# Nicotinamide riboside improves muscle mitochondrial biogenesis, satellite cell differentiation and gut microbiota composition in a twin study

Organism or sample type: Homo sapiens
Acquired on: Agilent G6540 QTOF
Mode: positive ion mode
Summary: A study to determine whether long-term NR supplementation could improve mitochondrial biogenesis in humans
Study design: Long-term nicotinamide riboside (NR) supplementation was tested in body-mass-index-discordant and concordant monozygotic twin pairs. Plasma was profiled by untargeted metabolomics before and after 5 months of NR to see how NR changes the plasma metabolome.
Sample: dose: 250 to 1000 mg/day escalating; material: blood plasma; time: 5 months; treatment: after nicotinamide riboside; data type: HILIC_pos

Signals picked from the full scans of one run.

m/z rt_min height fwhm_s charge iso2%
89.060 10.24 4.9e2 9 - -
124.039 10.25 4.8e2 16 - -
181.169 10.25 4.7e2 7 - -
276.196 10.26 8.7e2 22 - -
196.126 10.26 6.2e2 13 - -
226.179 10.26 4.6e2 6 - -
393.289 10.28 5.4e2 7 - -
209.135 10.28 5.2e2 4 - -
178.124 10.28 4.5e2 10 - -
162.126 10.28 4.4e2 16 - -
142.097 10.29 7.6e2 9 - -
229.199 10.29 7.0e2 7 - -
150.126 10.29 4.2e2 5 - -
225.131 10.30 7.3e2 13 - -
372.346 10.30 5.4e2 8 - -
369.384 10.30 4.5e2 7 - -
312.363 10.31 7.6e2 14 - -
340.350 10.31 4.1e2 16 - -
135.054 10.31 3.9e2 4 - -
152.099 10.31 3.9e2 10 - -
413.264 10.32 5.1e2 13 - -
243.288 10.32 4.1e2 7 - -
169.096 10.33 4.9e2 6 - -
528.247 10.33 4.3e2 5 - -
148.095 10.33 4.2e2 14 - -
251.187 10.35 1.0e3 6 - -
145.076 10.35 7.4e2 4 - -
395.167 10.35 6.0e2 12 - -
235.000 10.38 6.1e2 17 - -
199.143 10.38 5.2e2 5 - -
325.200 10.39 4.3e2 23 - -
139.123 10.40 7.6e2 24 - -
336.326 10.40 7.1e2 12 - -
193.929 10.40 4.6e2 4 - -
149.023 10.41 1.3e3 9 - -
89.059 10.41 4.3e2 7 - -
123.054 10.42 6.7e2 4 - -
147.056 10.42 4.8e2 4 - -
279.158 10.42 4.4e2 6 - -
225.131 10.43 7.2e2 9 - -
273.255 10.43 4.6e2 6 - -
103.075 10.44 4.2e2 3 - -
312.238 10.45 7.4e2 10 - -
218.983 10.45 5.4e2 15 - -
393.289 10.46 6.3e2 7 - -
237.231 10.46 5.5e2 9 - -
240.181 10.46 4.1e2 17 - -
195.185 10.48 6.2e2 6 - -
199.127 10.48 5.3e2 3 - -
437.346 10.50 1.1e3 12 - -
316.321 10.50 5.0e2 29 - -
408.363 10.50 4.6e2 10 - -
284.208 10.50 4.5e2 6 - -
350.324 10.51 5.5e2 10 - -
419.318 10.51 3.9e2 12 - -
208.133 10.52 7.7e2 19 - -
176.082 10.52 4.7e2 4 - -
143.117 10.53 4.8e2 3 - -
392.288 10.54 2.2e3 73 - -
422.325 10.54 6.0e2 7 - -
212.148 10.55 1.0e3 21 - -
309.227 10.55 9.7e2 13 - -
336.318 10.57 4.5e2 7 - -
223.155 10.58 1.2e3 27 - -
209.138 10.58 7.9e2 29 - -
196.152 10.58 7.1e2 9 - -
380.337 10.58 4.2e2 4 - -
225.129 10.59 4.6e2 7 - -
435.322 10.60 1.1e3 10 - -
281.194 10.60 8.7e2 5 - -
179.127 10.60 7.4e2 21 - -
197.130 10.60 5.9e2 6 - -
210.137 10.60 4.2e2 6 - -
237.232 10.61 7.9e2 7 - -
279.158 10.61 6.1e2 5 - -
128.083 10.61 4.3e2 5 - -
150.126 10.62 3.9e2 6 - -
383.399 10.63 2.1e3 119 1 -
237.170 10.63 1.4e3 20 - -
226.162 10.63 5.9e2 7 - -
168.123 10.64 1.7e3 30 - -
295.211 10.64 1.3e3 30 - -
119.089 10.64 1.2e3 31 - -
150.112 10.64 7.6e2 13 - -
273.255 10.64 4.2e2 6 - -
256.175 10.65 8.6e2 10 - -
129.102 10.65 6.1e2 16 - -
211.086 10.65 4.7e2 3 - -
322.283 10.65 4.2e2 9 - -
310.229 10.65 3.8e2 10 - -
193.143 10.66 1.3e3 35 - -
225.132 10.66 6.3e2 6 - -
152.100 10.66 3.9e2 7 - -
251.185 10.67 1.0e3 27 - -
520.435 10.67 5.4e2 4 - -
240.179 10.68 9.4e2 2 - -
563.466 10.68 4.4e2 4 - -
114.066 10.68 4.3e2 12 - -
537.535 10.69 2.4e3 6 1 -
708.510 10.69 2.0e3 5 1 -
707.489 10.69 9.5e2 5 - -
298.221 10.69 5.1e2 15 - -
169.093 10.69 4.7e2 4 - -
694.498 10.69 4.2e2 3 - -
419.314 10.69 3.9e2 11 - -
600.466 10.69 3.9e2 7 - -
145.076 10.70 7.0e2 5 - -
281.196 10.70 6.8e2 17 - -
308.293 10.70 6.8e2 6 - -
227.175 10.70 4.5e2 4 - -
284.210 10.70 4.4e2 6 - -
610.624 10.70 4.3e2 6 - -
166.121 10.71 6.3e2 9 - -
182.137 10.71 6.1e2 8 - -
114.091 10.71 4.4e2 24 - -
780.632 10.72 5.6e2 10 1 -
229.199 10.72 4.9e2 16 - -
728.603 10.72 4.8e2 5 - -
782.648 10.72 4.5e2 9 - -
125.070 10.72 4.1e2 6 - -
794.652 10.72 3.9e2 7 - -
165.112 10.73 1.0e3 3 - -
522.596 10.73 4.7e2 8 - -
698.591 10.73 4.6e2 4 - -
282.281 10.73 4.5e2 3 - -
754.618 10.73 4.2e2 5 - -
593.596 10.74 6.9e2 7 - -
196.154 10.74 4.9e2 4 - -
550.628 10.74 4.0e2 4 - -
756.635 10.74 3.9e2 7 - -
288.292 10.75 8.0e2 4 - -
111.056 10.75 6.1e2 7 - -
508.543 10.75 4.2e2 9 - -
172.956 10.77 8.5e2 10 - -
297.244 10.78 3.8e2 6 - -
234.097 10.80 3.8e2 6 - -
340.350 10.83 5.5e2 16 - -
358.091 10.83 5.0e2 9 - -
109.076 10.84 1.1e3 8 - -
615.486 10.84 4.4e2 7 - -
782.718 10.84 4.0e2 8 - -
863.690 10.84 3.9e2 9 - -
152.101 10.85 5.4e2 6 - -
365.346 10.85 5.1e2 7 - -
768.704 10.85 4.9e2 9 - -
836.762 10.85 4.0e2 6 - -
700.627 10.86 7.6e2 6 1 -
683.600 10.86 7.2e2 8 1 -
796.732 10.86 6.0e2 9 - -
822.752 10.86 4.7e2 11 - -
834.750 10.86 4.6e2 4 - -
566.566 10.86 4.4e2 2 - -
809.741 10.86 4.2e2 4 - -
848.770 10.87 5.7e2 8 - -
391.341 10.87 4.5e2 9 - -
900.794 10.87 4.0e2 9 - -
808.742 10.88 5.0e2 7 - -
528.406 10.88 4.1e2 5 - -
824.765 10.88 3.9e2 7 - -
340.353 10.89 7.8e2 7 - -
469.393 10.89 6.5e2 11 - -
223.988 10.89 5.2e2 9 - -
251.185 10.89 4.2e2 4 - -
112.039 10.90 7.6e2 15 - -
193.144 10.90 5.3e2 8 - -
810.754 10.90 4.5e2 4 - -
876.799 10.90 4.3e2 8 - -
234.098 10.91 4.6e2 5 - -
862.782 10.91 4.0e2 6 - -
294.207 10.91 3.8e2 9 - -
902.818 10.92 6.1e2 9 1 -
874.781 10.93 4.6e2 7 - -
245.196 10.93 4.1e2 4 - -
333.301 10.94 7.0e2 18 - -
227.170 10.95 7.6e2 6 - -
162.127 10.95 5.0e2 13 - -
183.101 10.98 5.3e2 8 - -
208.169 10.98 4.7e2 17 - -
212.168 10.98 4.2e2 4 - -
234.221 10.99 5.5e2 10 - -
196.128 10.99 4.8e2 16 - -
211.088 10.99 4.3e2 15 - -
419.314 10.99 4.3e2 8 - -
206.190 11.00 5.0e2 4 - -
114.055 11.00 4.4e2 12 - -
300.199 11.00 4.3e2 6 - -
161.070 11.00 4.3e2 9 - -
484.411 11.01 5.4e2 10 - -
211.170 11.02 5.4e2 6 - -
169.086 11.02 5.1e2 19 - -
392.344 11.03 4.0e2 9 - -
213.147 11.04 6.9e2 11 - -
277.196 11.04 6.6e2 5 - -
256.228 11.04 5.5e2 7 - -
251.184 11.04 4.7e2 6 - -
352.322 11.04 4.4e2 7 - -
337.326 11.05 7.8e2 9 - -
218.078 11.05 6.0e2 14 - -
124.039 11.05 5.9e2 9 - -
410.349 11.05 5.3e2 6 - -
223.987 11.05 5.2e2 6 - -
289.292 11.05 4.6e2 6 - -
711.209 11.05 3.9e2 12 - -
498.413 11.06 4.8e2 4 - -
440.373 11.06 4.8e2 12 - -
216.195 11.06 4.3e2 10 - -
228.230 11.06 3.8e2 4 - -
123.055 11.07 4.7e2 9 - -
425.369 11.08 7.1e2 5 - -
728.601 11.08 3.8e2 6 - -
234.097 11.10 6.4e2 10 - -
710.204 11.10 5.9e2 13 - -
381.341 11.10 5.9e2 10 - -
326.340 11.10 4.8e2 20 - -
272.258 11.10 4.8e2 10 - -
235.132 11.10 4.0e2 4 - -
245.193 11.11 7.6e2 12 - -
300.202 11.11 7.6e2 45 - -
123.094 11.11 7.3e2 10 - -
224.129 11.11 6.6e2 4 - -
110.060 11.11 5.7e2 5 - -
325.201 11.11 5.3e2 16 - -
251.187 11.12 6.8e2 4 - -
135.056 11.12 4.6e2 7 - -
703.533 11.12 4.6e2 20 - -
256.226 11.12 4.2e2 7 - -
385.350 11.13 9.5e2 27 - -
290.284 11.13 5.2e2 15 - -
279.160 11.13 4.9e2 15 - -
620.373 11.13 4.7e2 9 - -
716.548 11.13 4.3e2 8 - -
133.078 11.13 4.0e2 5 - -
280.262 11.13 3.8e2 4 - -
229.199 11.15 1.2e3 20 - -
364.308 11.15 8.4e2 4 - -
112.039 11.15 6.9e2 4 - -
283.177 11.15 4.8e2 16 - -
760.574 11.15 4.2e2 7 - -
675.676 11.16 9.9e2 42 - -
372.347 11.16 4.9e2 18 - -
313.328 11.17 6.7e2 7 - -
422.347 11.17 6.6e2 22 - -
547.400 11.17 6.6e2 6 - -
429.340 11.17 5.1e2 20 - -
391.342 11.18 8.9e2 11 - -
193.143 11.18 7.5e2 10 - -
297.242 11.18 5.0e2 18 - -
476.306 11.18 4.2e2 16 - -
668.616 11.18 3.8e2 15 - -
372.272 11.19 5.8e2 6 - -
440.384 11.19 5.1e2 6 - -
708.504 11.19 4.6e2 3 - -
178.125 11.19 4.2e2 10 - -
251.184 11.20 7.7e2 10 - -
206.190 11.20 7.6e2 9 - -
322.284 11.20 7.4e2 16 - -
111.055 11.20 6.5e2 15 - -
237.233 11.21 8.4e2 9 - -
251.155 11.21 6.5e2 31 - -
352.318 11.21 5.3e2 7 - -
311.187 11.21 5.2e2 7 - -
223.214 11.21 4.9e2 5 - -
171.102 11.21 4.6e2 10 - -
563.465 11.21 3.9e2 9 - -
125.071 11.22 4.1e2 5 - -
159.157 11.23 8.2e2 18 - -
243.208 11.23 7.0e2 10 - -
454.375 11.23 6.2e2 9 - -
572.451 11.23 4.7e2 5 - -
429.336 11.23 4.5e2 11 - -
344.232 11.24 5.7e2 4 - -
372.348 11.24 5.7e2 12 - -
149.023 11.24 5.6e2 5 - -
340.281 11.24 3.9e2 8 - -
239.149 11.25 1.2e3 34 - -
309.298 11.25 7.7e2 17 - -
325.202 11.25 6.8e2 11 - -
319.285 11.25 6.4e2 18 - -
226.121 11.25 6.0e2 5 - -
337.323 11.25 5.7e2 7 - -
528.427 11.25 5.2e2 5 - -
392.344 11.25 4.7e2 13 - -
396.356 11.25 4.3e2 16 - -
432.281 11.25 4.1e2 23 - -
227.174 11.26 1.6e3 18 - -
89.059 11.26 7.1e2 2 - -
732.547 11.26 5.2e2 7 - -
289.294 11.27 7.0e2 4 - -
224.128 11.27 5.3e2 12 - -
760.582 11.27 4.8e2 18 - -
408.331 11.27 4.6e2 9 - -
255.205 11.27 4.5e2 20 - -
309.220 11.27 4.1e2 9 - -
216.195 11.28 5.8e2 6 - -
239.082 11.29 1.1e3 48 - -
218.077 11.29 8.1e2 9 - -
322.288 11.29 6.2e2 8 - -
711.205 11.29 6.0e2 5 - -
209.159 11.29 5.6e2 6 - -
256.174 11.29 4.8e2 3 - -
437.373 11.29 4.7e2 9 - -
466.376 11.29 4.0e2 9 - -
277.200 11.30 6.0e2 15 - -
364.305 11.30 5.8e2 9 - -
703.542 11.30 4.9e2 8 - -
254.145 11.30 4.3e2 6 - -
152.118 11.32 8.6e2 6 - -
200.167 11.32 7.4e2 5 - -
234.099 11.32 5.3e2 11 - -
283.280 11.32 4.9e2 10 - -
239.203 11.32 3.9e2 5 - -
513.419 11.33 9.5e2 37 - -
213.144 11.33 7.0e2 16 - -
164.143 11.33 5.2e2 25 - -
319.282 11.33 5.0e2 11 - -
288.253 11.33 4.5e2 7 - -
174.128 11.33 4.4e2 4 - -
318.025 11.34 5.5e2 9 - -
352.318 11.34 5.0e2 4 - -
131.082 11.34 4.2e2 6 - -
139.050 11.35 9.9e2 22 - -
237.232 11.35 7.9e2 3 - -
758.569 11.35 5.7e2 16 1 -
240.198 11.35 5.1e2 24 - -
280.241 11.35 4.4e2 5 - -
131.962 11.35 3.8e2 8 - -
136.051 11.36 1.1e3 8 - -
199.130 11.36 9.5e2 24 - -
300.288 11.36 4.9e2 12 - -
283.171 11.36 4.1e2 6 - -
279.165 11.36 3.9e2 5 - -
381.340 11.37 8.0e2 20 - -
225.196 11.37 4.3e2 9 - -
305.268 11.37 4.1e2 20 - -
378.328 11.38 7.8e2 7 - -
138.102 11.38 5.8e2 9 - -
297.240 11.38 4.8e2 6 - -
388.254 11.38 4.5e2 9 - -
306.282 11.38 4.4e2 7 - -
371.323 11.38 4.1e2 12 - -
208.135 11.38 3.9e2 7 - -
200.165 11.39 6.7e2 25 - -
111.056 11.39 5.4e2 18 - -
131.163 11.39 4.7e2 15 - -
392.290 11.40 6.3e2 16 - -
688.519 11.40 5.9e2 51 - -
422.342 11.40 5.0e2 2 - -
216.158 11.40 4.5e2 4 - -
732.544 11.40 4.3e2 10 - -
343.296 11.40 4.0e2 9 - -
137.070 11.41 6.9e2 7 - -
89.060 11.41 4.1e2 7 - -
582.475 11.41 3.8e2 11 - -
385.351 11.42 8.9e2 27 - -
440.383 11.42 6.2e2 12 - -
142.122 11.42 5.6e2 7 - -
280.237 11.42 5.1e2 11 - -
150.074 11.42 3.9e2 12 - -
333.300 11.43 9.3e2 27 - -
256.176 11.43 6.7e2 18 - -
356.315 11.43 5.9e2 14 - -
272.258 11.43 5.8e2 18 - -
244.264 11.43 5.4e2 21 - -
185.164 11.43 5.2e2 13 - -
121.086 11.43 4.7e2 4 - -
267.173 11.43 4.7e2 11 - -
476.302 11.43 4.4e2 9 - -
341.133 11.43 3.9e2 7 - -
316.321 11.44 8.8e2 16 - -
372.275 11.44 7.6e2 23 - -
149.022 11.44 6.0e2 10 - -
356.076 11.44 5.6e2 10 - -
125.071 11.44 4.2e2 7 - -
542.424 11.44 3.9e2 4 - -
628.499 11.45 9.7e2 35 - -
334.309 11.45 8.0e2 8 - -
352.318 11.45 6.9e2 5 - -
235.132 11.45 6.4e2 13 - -
396.358 11.45 5.6e2 9 - -
172.169 11.45 5.1e2 15 - -
182.138 11.45 4.6e2 15 - -
508.544 11.45 4.0e2 20 - -
351.329 11.46 1.0e3 34 - -
453.345 11.46 4.5e2 10 - -
153.101 11.46 4.3e2 9 - -
228.230 11.47 6.3e2 2 - -
251.161 11.47 5.7e2 5 - -
708.513 11.47 3.8e2 4 - -
422.347 11.48 6.4e2 24 - -
83.060 11.48 4.3e2 10 - -
196.124 11.48 4.1e2 4 - -
758.575 11.48 4.0e2 8 - -
300.289 11.48 3.8e2 12 - -
277.199 11.49 7.7e2 10 - -
195.185 11.49 5.9e2 32 - -
419.315 11.49 5.6e2 6 - -
372.350 11.49 4.4e2 2 - -
211.169 11.49 4.1e2 7 - -
208.170 11.50 7.4e2 13 - -
256.264 11.50 7.3e2 39 - -
